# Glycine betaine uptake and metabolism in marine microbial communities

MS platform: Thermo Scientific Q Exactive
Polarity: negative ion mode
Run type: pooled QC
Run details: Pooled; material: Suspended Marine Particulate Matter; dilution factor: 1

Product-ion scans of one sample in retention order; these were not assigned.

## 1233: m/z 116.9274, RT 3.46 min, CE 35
m/z        height
116.927    1000
99.925     249
73.028     12

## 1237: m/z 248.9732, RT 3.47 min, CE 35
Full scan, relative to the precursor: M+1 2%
m/z        height
248.973    1000

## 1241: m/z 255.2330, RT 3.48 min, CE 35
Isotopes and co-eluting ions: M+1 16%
m/z        height
255.233    1000
217.576    101
217.562    17
217.588    14
217.552    11
241.051    10
250.236    9

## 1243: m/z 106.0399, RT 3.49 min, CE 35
m/z        height
106.040    1000
65.013     194
64.018     146
79.029     25
74.027     23

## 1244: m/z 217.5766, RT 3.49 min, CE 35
m/z        height
124.403    1000
65.214     953
58.359     924
65.573     888
153.481    859
117.079    851
101.232    845
52.814     842
141.773    836
71.568     816

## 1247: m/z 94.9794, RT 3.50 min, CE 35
m/z        height
76.969     1000
94.979     450

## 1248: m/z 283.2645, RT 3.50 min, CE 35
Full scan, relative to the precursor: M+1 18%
m/z        height
283.264    1000
227.903    15
254.085    11
63.884     10
125.883    10
132.099    10
106.969    10

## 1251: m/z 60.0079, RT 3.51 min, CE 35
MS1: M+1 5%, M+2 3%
m/z        height
60.008     1000
59.984     185

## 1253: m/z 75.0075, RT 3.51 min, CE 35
m/z        height
59.966     1000
75.008     532
68.091     87
69.641     84
60.331     83
50.943     83
59.838     83
57.424     82
54.004     75

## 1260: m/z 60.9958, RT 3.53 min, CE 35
m/z        height
60.992     1000

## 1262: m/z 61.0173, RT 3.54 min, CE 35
m/z        height
60.992     1000

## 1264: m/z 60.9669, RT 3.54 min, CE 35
m/z        height
60.992     1000

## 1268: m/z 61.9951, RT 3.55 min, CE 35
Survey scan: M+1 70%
m/z        height
61.987     1000
61.995     531
60.992     9

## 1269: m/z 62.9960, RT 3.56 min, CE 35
m/z        height
62.996     1000

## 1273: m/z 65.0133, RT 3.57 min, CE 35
m/z        height
65.013     1000
63.169     61
56.950     49

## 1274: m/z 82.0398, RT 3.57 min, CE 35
m/z        height
82.040     1000
66.009     397
72.013     307

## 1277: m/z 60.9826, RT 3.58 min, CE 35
m/z        height
60.992     1000

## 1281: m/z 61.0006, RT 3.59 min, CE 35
m/z        height
60.992     1000

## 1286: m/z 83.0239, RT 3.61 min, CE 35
m/z        height
83.024     1000
66.958     206
68.000     33
50.981     20

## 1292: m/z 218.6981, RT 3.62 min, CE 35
m/z        height
55.274     1000
107.440    986
74.498     955
128.727    955
56.125     900
107.345    881
194.543    854
147.401    812

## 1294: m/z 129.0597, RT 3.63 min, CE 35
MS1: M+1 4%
m/z        height
129.060    1000
59.013     23
82.939     15

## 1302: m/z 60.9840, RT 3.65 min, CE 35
m/z        height
60.992     1000

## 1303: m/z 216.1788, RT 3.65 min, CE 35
m/z        height
179.629    1000
102.531    838
81.479     750
206.662    725
100.669    686
55.721     685
132.302    660
86.837     659
55.264     629

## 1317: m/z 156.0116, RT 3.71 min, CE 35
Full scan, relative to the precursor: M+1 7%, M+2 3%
m/z        height
156.012    1000
92.049     691
79.980     55
78.972     43

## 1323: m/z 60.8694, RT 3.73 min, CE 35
m/z        height
60.992     1000

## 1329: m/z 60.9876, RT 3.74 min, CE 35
m/z        height
60.992     1000

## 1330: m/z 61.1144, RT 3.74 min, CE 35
m/z        height
60.992     1000

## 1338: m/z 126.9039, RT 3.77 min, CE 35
m/z        height
126.904    1000

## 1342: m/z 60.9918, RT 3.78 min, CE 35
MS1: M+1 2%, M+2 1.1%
m/z        height
60.992     1000

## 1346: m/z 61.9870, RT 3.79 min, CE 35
m/z        height
61.987     1000
61.995     400
60.992     7

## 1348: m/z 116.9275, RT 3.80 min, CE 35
m/z        height
116.927    1000
99.925     235
73.028     18

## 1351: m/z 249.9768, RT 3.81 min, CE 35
m/z        height
249.978    1000
217.691    224
218.568    52
218.558    49
217.677    39
218.577    32
217.706    31
218.549    29
217.717    27
98.543     22

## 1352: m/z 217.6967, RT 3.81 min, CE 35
m/z        height
195.858    1000
81.902     819
84.037     694

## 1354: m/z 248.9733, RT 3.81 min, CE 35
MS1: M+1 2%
m/z        height
248.973    1000

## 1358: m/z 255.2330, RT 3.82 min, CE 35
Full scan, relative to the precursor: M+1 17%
m/z        height
255.233    1000
217.574    111

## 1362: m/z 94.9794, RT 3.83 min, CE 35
m/z        height
76.969     1000
94.979     458

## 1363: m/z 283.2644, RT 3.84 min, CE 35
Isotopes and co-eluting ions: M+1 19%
m/z        height
283.264    1000
221.173    61
221.161    23
131.873    10

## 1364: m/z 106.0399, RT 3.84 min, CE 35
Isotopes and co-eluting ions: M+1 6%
m/z        height
106.040    1000
65.013     184
64.018     124
56.052     24
64.094     22
97.993     22

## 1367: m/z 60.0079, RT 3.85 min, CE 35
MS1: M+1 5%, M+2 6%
m/z        height
60.008     1000
59.984     276

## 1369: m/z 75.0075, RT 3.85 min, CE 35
m/z        height
59.966     1000
75.008     685
67.766     133
64.821     129
51.250     125
60.041     120
61.974     115

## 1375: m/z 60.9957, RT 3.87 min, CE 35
m/z        height
60.992     1000

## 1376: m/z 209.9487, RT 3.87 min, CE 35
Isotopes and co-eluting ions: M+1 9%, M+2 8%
m/z        height
61.987     1000
209.949    113
141.000    23

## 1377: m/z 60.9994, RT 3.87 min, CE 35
m/z        height
60.992     1000

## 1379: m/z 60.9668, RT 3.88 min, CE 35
m/z        height
60.992     1000

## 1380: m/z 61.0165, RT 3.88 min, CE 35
m/z        height
60.992     1000

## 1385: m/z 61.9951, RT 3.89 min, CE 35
m/z        height
61.987     1000

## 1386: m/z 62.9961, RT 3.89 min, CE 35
m/z        height
62.996     1000
62.984     143

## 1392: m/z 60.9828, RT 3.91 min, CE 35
m/z        height
60.992     1000

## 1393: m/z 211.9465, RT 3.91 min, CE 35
m/z        height
64.969     1000
148.112    701
146.097    385
63.961     376
92.049     299
141.001    250
136.043    196
61.987     182
156.012    162
134.027    45

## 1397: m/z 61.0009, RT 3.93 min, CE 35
m/z        height
60.992     1000

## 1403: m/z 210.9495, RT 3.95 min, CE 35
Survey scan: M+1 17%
m/z        height
61.987     1000
210.949    106
62.984     31

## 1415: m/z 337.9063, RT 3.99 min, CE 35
m/z        height
248.973    1000
216.173    294
216.194    24

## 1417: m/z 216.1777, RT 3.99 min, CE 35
m/z        height
78.913     1000
71.993     972
129.851    968
186.991    955
80.033     909
95.058     884

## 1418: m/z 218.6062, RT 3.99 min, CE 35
m/z        height
153.380    1000
195.306    952
179.804    829
63.537     765
120.261    761
50.031     737
65.364     707
56.120     695
120.483    690
50.129     679

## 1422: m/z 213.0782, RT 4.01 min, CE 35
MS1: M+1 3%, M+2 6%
m/z        height
213.078    1000
64.969     444
149.116    297
63.961     177
147.100    172
93.053     80
92.049     69
142.004    56
136.043    45
141.000    41

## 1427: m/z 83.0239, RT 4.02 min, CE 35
m/z        height
83.024     1000
75.811     28
59.713     20

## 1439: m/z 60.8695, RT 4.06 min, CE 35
m/z        height
60.992     1000

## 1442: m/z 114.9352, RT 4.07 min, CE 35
m/z        height
114.935    1000
71.049     79
97.930     16

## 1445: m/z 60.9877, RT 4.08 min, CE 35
m/z        height
60.992     1000

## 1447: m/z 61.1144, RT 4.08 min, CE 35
m/z        height
60.992     1000
